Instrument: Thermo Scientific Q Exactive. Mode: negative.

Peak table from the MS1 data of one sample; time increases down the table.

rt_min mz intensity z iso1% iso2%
2.74 371.281 2.1e5 - - -
2.74 239.940 1.6e5 - - -
2.74 249.051 1.0e5 - - -
2.74 241.217 9.6e4 - - -
2.74 97.450 6.5e4 - - -
2.75 511.219 2.4e5 - - -
2.75 271.227 1.9e5 - - -
2.75 450.176 1.8e5 - - -
2.75 443.223 1.4e5 - - -
2.75 242.063 1.1e5 - - -
2.75 316.057 1.1e5 - - -
2.75 253.144 5.1e4 - - -
2.75 373.278 5.0e4 - - -
2.75 454.170 4.6e4 - - -
2.75 347.244 4.4e4 - - -
2.75 77.934 4.1e4 - - -
2.76 255.104 4.1e5 1 22 -
2.76 222.923 3.7e5 - - -
2.76 743.473 2.9e5 - - -
2.76 330.273 2.8e5 - - -
2.76 771.504 2.2e5 - - -
2.76 375.025 2.1e5 - - -
2.76 297.243 2.1e5 - - -
2.76 407.256 1.7e5 - - -
2.76 280.127 1.5e5 - - -
2.76 434.275 1.4e5 - - -
2.76 496.238 1.4e5 - - -
2.76 515.431 1.3e5 - - -
2.76 239.942 1.3e5 - - -
2.76 165.894 1.1e5 - - -
2.76 143.912 7.7e4 - - -
2.76 391.543 6.5e4 - - -
2.77 487.400 3.7e5 1 25 -
2.77 470.242 3.6e5 - - -
2.77 208.934 2.8e5 - - -
2.77 476.192 2.2e5 1 38 -
2.77 495.120 2.0e5 - - -
2.77 227.107 1.6e5 - - -
2.77 317.054 7.7e4 - - -
2.77 191.107 4.3e4 - - -
2.78 265.075 3.4e5 - - -
2.78 137.986 1.4e5 - - -
2.78 210.931 1.3e5 - - -
2.78 464.322 1.1e5 - - -
2.78 132.868 9.5e4 - - -
2.78 167.851 8.6e4 - - -
2.78 472.888 7.7e4 - - -
2.78 255.054 7.6e4 - - -
2.78 827.401 7.1e4 - - -
2.78 192.049 6.6e4 - - -
2.78 361.478 6.0e4 - - -
2.78 217.011 3.9e4 - - -
2.78 461.348 3.2e5 1 30 -
2.78 451.170 2.8e5 - - -
2.78 457.186 2.0e5 1 21 -
2.78 146.908 2.0e5 - - -
2.78 493.123 1.8e5 - - -
2.78 772.508 1.5e5 - - -
2.78 164.035 1.5e5 - - -
2.78 133.066 1.2e5 - - -
2.78 744.477 1.2e5 - - -
2.78 473.545 1.1e5 - - -
2.78 235.181 1.0e5 - - -
2.78 385.045 9.7e4 - - -
2.78 409.272 9.7e4 - - -
2.78 333.091 8.8e4 - - -
2.78 269.088 7.7e4 - - -
2.78 157.087 7.6e4 - - -
2.78 169.087 7.5e4 - - -
2.78 300.043 7.0e4 - - -
2.78 415.203 6.4e4 - - -
2.78 122.975 6.2e4 - - -
2.78 92.050 5.6e4 - - -
2.78 389.147 3.6e4 - - -
2.79 73.029 4.0e5 - - -
2.79 165.055 2.5e5 - - -
2.79 333.228 2.2e5 1 22 -
2.79 118.030 1.5e5 - - -
2.79 169.849 1.4e5 - - -
2.79 403.269 1.2e5 - - -
2.79 436.291 1.1e5 - - -
2.79 132.045 1.0e5 - - -
2.79 373.295 9.9e4 - - -
2.79 421.154 9.0e4 - - -
2.79 435.045 8.8e4 - - -
2.79 459.202 7.5e4 - - -
2.79 136.991 6.7e4 - - -
2.79 97.029 5.7e4 - - -
2.79 141.092 5.4e4 - - -
2.80 417.597 3.9e5 1 14 -
2.80 135.045 2.2e5 - - -
2.80 448.173 1.6e5 - - -
2.80 145.050 1.1e5 - - -
2.80 148.906 1.1e5 - - -
2.80 111.020 9.4e4 - - -
2.80 125.900 9.1e4 - - -
2.80 199.134 8.9e4 - - -
2.80 124.984 7.0e4 - - -
2.80 200.119 6.7e4 - - -
2.80 103.040 5.2e4 - - -
